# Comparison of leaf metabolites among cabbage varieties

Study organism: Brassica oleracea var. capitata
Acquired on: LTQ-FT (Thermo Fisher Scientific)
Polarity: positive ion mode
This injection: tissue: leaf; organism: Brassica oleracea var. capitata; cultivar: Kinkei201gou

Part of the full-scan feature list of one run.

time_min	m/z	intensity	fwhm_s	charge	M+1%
49.71	1102.636	1.2e4	62	-	-
49.74	587.458	5.0e4	34	-	-
49.74	381.035	4.3e4	9	1	17
49.74	1495.006	2.2e4	22	-	-
49.74	606.306	1.6e4	7	-	-
49.74	585.412	1.3e4	15	-	-
49.74	818.413	9.9e3	9	-	-
49.74	1139.732	9.0e3	29	-	-
49.77	1356.783	4.3e4	36	1	48
49.77	1184.668	2.2e4	40	-	-
49.77	786.464	1.3e4	29	-	-
49.77	748.493	1.1e4	13	-	-
49.77	766.523	1.0e4	11	-	-
49.80	608.268	1.1e4	18	-	-
49.80	818.562	8.8e3	15	-	-
49.83	382.029	3.5e4	60	-	-
49.83	1125.728	1.1e4	7	-	-
49.83	685.452	8.4e3	36	-	-
49.89	235.165	7.9e3	23	-	-
49.92	818.913	1.4e4	9	-	-
49.95	381.035	4.7e4	34	-	-
49.95	615.404	3.1e4	27	-	-
49.95	1489.027	1.5e4	27	-	-
49.95	1119.659	1.3e4	16	-	-
49.95	555.175	1.1e4	54	-	-
49.95	600.412	8.9e3	9	-	-
49.98	309.997	2.7e4	11	-	-
49.98	539.627	1.3e4	9	-	-
49.98	1139.851	1.2e4	67	-	-
49.98	1107.676	1.0e4	19	-	-
49.98	1102.773	9.9e3	29	-	-
50.01	378.018	1.6e4	18	-	-
50.01	249.206	1.1e4	34	-	-
50.01	596.476	9.1e3	29	-	-
50.04	616.408	1.9e4	19	-	-
50.04	630.191	1.6e4	29	-	-
50.04	611.169	1.0e4	25	-	-
50.04	379.047	8.5e3	14	-	-
50.07	1138.847	1.5e4	81	-	-
50.07	726.331	1.0e4	21	-	-
